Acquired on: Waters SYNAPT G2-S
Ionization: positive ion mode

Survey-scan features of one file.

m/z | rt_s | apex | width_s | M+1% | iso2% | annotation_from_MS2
799.563 | 907 | 2.7e3 | 5 | 36 | 15 |
855.522 | 907 | 2.6e3 | 6 | 12 | 10 |
319.239 | 907 | 2.3e3 | 5 | - | - |
215.117 | 907 | 1.4e3 | 7 | 30 | - |
224.122 | 907 | 1.3e3 | 7 | 23 | - |
213.162 | 907 | 1.3e3 | 6 | 17 | - |
632.406 | 907 | 1.1e3 | 5 | 39 | - |
159.115 | 907 | 1.0e3 | 6 | - | - |
199.146 | 907 | 9.6e2 | 7 | - | - |
870.483 | 907 | 8.1e2 | 5 | 69 | - |
259.167 | 907 | 7.7e2 | 6 | - | - |
247.167 | 907 | 7.0e2 | 6 | - | - |
493.239 | 907 | 6.4e2 | 7 | 42 | - |
227.176 | 907 | 6.4e2 | 5 | - | - |
428.264 | 907 | 6.1e2 | 5 | - | - |
129.069 | 907 | 6.0e2 | 6 | - | - |
227.140 | 907 | 6.0e2 | 6 | - | - |
261.183 | 907 | 5.9e2 | 6 | - | - |
273.183 | 907 | 5.7e2 | 5 | - | - |
171.115 | 907 | 5.7e2 | 7 | - | - |
115.054 | 907 | 5.3e2 | 6 | - | - |
165.068 | 907 | 5.2e2 | 6 | - | - |
206.111 | 907 | 5.2e2 | 6 | - | - |
239.177 | 910 | 1.1e3 | 6 | - | - |
185.131 | 910 | 6.1e2 | 7 | - | - |
183.115 | 910 | 6.0e2 | 7 | - | - |
245.151 | 910 | 1.1e3 | 6 | - | - |
211.146 | 910 | 6.1e2 | 7 | - | - |
493.242 | 910 | 6.0e2 | 9 | 45 | - |
503.230 | 910 | 5.2e2 | 6 | - | - |
391.280 | 911 | 2.8e3 | 7 | 25 | - |
145.100 | 911 | 7.6e2 | 7 | - | - |
129.070 | 911 | 5.8e2 | 1 | - | - |
483.214 | 911 | 5.2e2 | 7 | - | - |
206.112 | 911 | 5.4e2 | 2 | - | - |
301.282 | 922 | 7.2e2 | 6 | - | - |
240.230 | 926 | 2.3e3 | 6 | 19 | - |
343.292 | 927 | 8.3e2 | 6 | - | - |
113.963 | 927 | 5.2e2 | 12 | - | - |
395.221 | 936 | 8.9e2 | 4 | - | - |
357.275 | 936 | 3.0e4 | 4 | 22 | 3 |
823.530 | 936 | 8.5e2 | 4 | 31 | 21 |
487.232 | 936 | 7.7e2 | 3 | - | - |
431.242 | 936 | 7.1e2 | 5 | 27 | - |
396.539 | 936 | 6.1e2 | 7 | - | - |
477.247 | 936 | 8.6e2 | 5 | 22 | - |
472.269 | 936 | 1.1e3 | 2 | 30 | 12 |
161.131 | 942 | 9.7e2 | 5 | - | - |
185.130 | 942 | 8.6e2 | 5 | - | - |
490.271 | 942 | 6.9e2 | 5 | - | - |
145.100 | 943 | 1.1e3 | 5 | - | - |
504.234 | 943 | 1.0e3 | 8 | - | - |
485.217 | 943 | 3.0e3 | 7 | - | - |
244.635 | 943 | 2.2e3 | 8 | - | - |
158.080 | 943 | 1.1e3 | 6 | - | - |
128.061 | 943 | 1.0e3 | 5 | - | - |
916.648 | 943 | 7.9e2 | 3 | 59 | - |
177.126 | 943 | 7.7e2 | 4 | - | - |
115.053 | 943 | 6.7e2 | 4 | - | - |
173.131 | 943 | 5.7e2 | 3 | - | - |
76.039 | 943 | 5.3e2 | 6 | - | - |
414.296 | 943 | 3.4e5 | 6 | 25 | 3 |
899.626 | 943 | 8.8e4 | 4 | 54 | 14 | C52H87N2O10+
432.306 | 943 | 5.5e4 | 5 | 24 | - |
472.298 | 943 | 3.1e4 | 6 | 25 | 4 |
488.266 | 943 | 9.7e3 | 7 | 27 | - |
321.254 | 943 | 5.7e3 | 5 | 25 | - |
450.316 | 943 | 4.8e3 | 5 | 27 | - | C26H44NO5+
201.162 | 943 | 2.1e3 | 6 | 17 | - |
235.630 | 943 | 1.8e3 | 6 | - | - |
918.598 | 943 | 1.6e3 | 4 | 114 | - |
952.537 | 943 | 1.3e3 | 5 | 87 | 32 |
226.625 | 943 | 1.2e3 | 6 | 31 | - |
175.146 | 943 | 1.2e3 | 4 | - | - |
239.176 | 943 | 8.8e2 | 4 | - | - |
211.146 | 943 | 8.3e2 | 5 | 25 | - |
199.146 | 943 | 8.2e2 | 4 | 11 | - |
189.162 | 943 | 8.2e2 | 4 | - | - |
694.946 | 943 | 7.9e2 | 5 | - | - |
141.069 | 943 | 7.4e2 | 6 | - | - |
143.084 | 943 | 6.2e2 | 4 | - | - |
105.069 | 943 | 5.8e2 | 2 | - | - |
701.928 | 943 | 5.6e2 | 3 | 75 | - |
306.203 | 943 | 5.4e2 | 1 | - | - |
257.188 | 943 | 5.4e2 | 7 | - | - |
881.615 | 943 | 5.2e2 | 3 | - | - |
339.265 | 944 | 1.5e4 | 5 | 23 | 3 |
921.607 | 944 | 7.7e3 | 5 | 50 | 17 | C52H86N2NaO10+
937.574 | 944 | 3.4e3 | 5 | 60 | - |
215.177 | 944 | 1.2e3 | 6 | 19 | - |
506.235 | 944 | 1.2e3 | 6 | - | - |
304.187 | 944 | 6.8e2 | 5 | 30 | - |
147.116 | 944 | 6.8e2 | 5 | - | - |
213.162 | 944 | 6.3e2 | 2 | - | - |
227.177 | 944 | 5.5e2 | 4 | - | - |
396.286 | 944 | 5.4e2 | 5 | 43 | - |
451.278 | 944 | 5.4e2 | 4 | 56 | - |
693.943 | 944 | 1.9e3 | 5 | 82 | - |
159.115 | 944 | 1.1e3 | 5 | - | - |
332.218 | 944 | 8.7e2 | 5 | - | - |
503.228 | 944 | 8.2e2 | 7 | - | - |
155.084 | 944 | 5.7e2 | 3 | - | - |
169.100 | 944 | 5.6e2 | 5 | - | - |
163.110 | 944 | 5.5e2 | 5 | - | - |
417.305 | 944 | 1.0e3 | 6 | - | - |
245.136 | 944 | 7.6e2 | 5 | - | - |
225.161 | 944 | 6.1e2 | 3 | - | - |
187.146 | 944 | 5.3e2 | 3 | - | - |
119.084 | 944 | 7.4e2 | 5 | - | - |
939.576 | 944 | 7.0e2 | 3 | 48 | - |
229.156 | 944 | 6.0e2 | 4 | - | - |
238.141 | 945 | 6.8e2 | 6 | 21 | - |
959.552 | 945 | 5.2e2 | 2 | - | - |
494.279 | 945 | 6.3e2 | 8 | - | - |
236.131 | 945 | 5.5e2 | 3 | - | - |
434.312 | 945 | 1.6e3 | 7 | 16 | - |
486.220 | 945 | 1.0e3 | 6 | - | - |
396.538 | 946 | 5.8e2 | 6 | - | - |
490.272 | 946 | 7.5e2 | 1 | - | - |
396.539 | 957 | 5.4e2 | 2 | - | - |
396.540 | 960 | 7.6e2 | 4 | - | - |
437.471 | 962 | 5.4e2 | 3 | 40 | - |
411.016 | 963 | 1.1e3 | 3 | 32 | - |
437.471 | 964 | 5.4e2 | 1 | - | - |
437.471 | 971 | 5.4e2 | 4 | 39 | - |
137.986 | 989 | 5.3e2 | 5 | - | - |
279.091 | 993 | 5.2e2 | 1 | - | - |
376.254 | 993 | 5.9e2 | 2 | - | - |
411.016 | 996 | 1.2e3 | 2 | 16 | - |
396.539 | 998 | 8.6e2 | 2 | - | - |
411.016 | 1003 | 9.1e2 | 5 | - | - |
396.536 | 1009 | 6.1e2 | 1 | - | - |
437.468 | 1015 | 5.4e2 | 3 | - | - |
396.538 | 1016 | 5.8e2 | 3 | 52 | - |
279.091 | 1021 | 5.7e2 | 2 | - | - |
396.540 | 1023 | 6.7e2 | 1 | - | - |
230.246 | 1026 | 1.2e3 | 6 | 22 | - |
84.959 | 1028 | 7.0e2 | 3 | - | - |
396.541 | 1029 | 6.2e2 | 3 | 41 | - |
411.016 | 1031 | 9.4e2 | 1 | 32 | - |
137.986 | 1037 | 6.3e2 | 3 | - | - |
344.276 | 1039 | 2.7e3 | 5 | 10 | - |
396.539 | 1056 | 6.9e2 | 1 | - | - |
396.539 | 1060 | 5.4e2 | 1 | - | - |
411.015 | 1060 | 5.9e2 | 2 | - | - |
396.539 | 1064 | 7.8e2 | 2 | 28 | - |
437.471 | 1069 | 5.3e2 | 4 | - | - |
396.536 | 1069 | 5.2e2 | 1 | - | - |
411.016 | 1070 | 8.5e2 | 4 | - | - |
396.539 | 1071 | 8.1e2 | 4 | 13 | - |
411.018 | 1075 | 8.0e2 | 2 | - | - |
437.470 | 1075 | 5.8e2 | 1 | - | - |
437.471 | 1085 | 5.5e2 | 2 | - | - |
396.538 | 1095 | 9.3e2 | 3 | - | - |
396.539 | 1097 | 1.1e3 | 5 | 29 | - |
495.224 | 1098 | 6.2e2 | 4 | 19 | - |
113.963 | 1098 | 5.2e2 | 10 | - | - |
96.960 | 1098 | 1.3e3 | 15 | - | - |
137.986 | 1100 | 6.4e2 | 10 | - | - |
411.015 | 1103 | 1.2e3 | 6 | - | - |
437.470 | 1103 | 7.0e2 | 6 | 48 | - |
84.959 | 1104 | 7.3e2 | 20 | - | - |
411.015 | 1116 | 9.1e2 | 3 | 18 | - |
437.471 | 1117 | 6.2e2 | 2 | - | - |
415.206 | 1121 | 2.4e3 | 3 | 28 | - |
119.085 | 1121 | 8.8e2 | 5 | - | - |
396.540 | 1121 | 7.6e2 | 3 | 45 | - |
495.223 | 1122 | 5.9e2 | 4 | - | - |
415.209 | 1122 | 1.5e3 | 1 | 44 | - |
137.986 | 1123 | 5.6e2 | 1 | - | - |
437.471 | 1130 | 6.2e2 | 6 | - | - |
329.313 | 1148 | 9.2e2 | 4 | 27 | - |
268.261 | 1148 | 5.3e2 | 4 | 21 | - |
411.016 | 1149 | 1.1e3 | 7 | - | - |
437.472 | 1150 | 8.3e2 | 7 | - | - |
396.539 | 1152 | 1.1e3 | 13 | 38 | - |
390.119 | 1152 | 5.6e2 | 3 | - | - |
307.185 | 1158 | 6.1e2 | 7 | 19 | - |
337.101 | 1158 | 1.7e3 | 4 | 20 | - |
149.058 | 1161 | 1.9e3 | 9 | - | - |
321.254 | 1162 | 1.3e3 | 5 | - | - |
201.162 | 1162 | 8.2e2 | 5 | - | - |
221.151 | 1162 | 5.7e2 | 5 | - | - |
357.275 | 1162 | 1.0e5 | 5 | 22 | 2 |
785.583 | 1162 | 2.3e4 | 3 | 50 | 12 |
339.265 | 1162 | 4.0e3 | 3 | 21 | 3 |
807.565 | 1162 | 2.6e3 | 3 | 50 | - |
375.285 | 1162 | 2.0e3 | 5 | 26 | - |
275.198 | 1162 | 1.4e3 | 3 | - | - |
477.247 | 1162 | 1.0e3 | 6 | 31 | - |
247.167 | 1162 | 9.4e2 | 5 | - | - |
215.177 | 1162 | 8.9e2 | 3 | - | - |
175.147 | 1162 | 7.7e2 | 5 | - | - |
767.575 | 1162 | 7.0e2 | 3 | - | - |
229.193 | 1162 | 6.6e2 | 3 | - | - |
243.208 | 1162 | 6.2e2 | 5 | - | - |
257.224 | 1162 | 6.0e2 | 5 | - | - |
149.131 | 1162 | 5.6e2 | 6 | - | - |
431.243 | 1163 | 2.3e3 | 5 | 36 | - |
161.131 | 1163 | 7.2e2 | 5 | - | - |
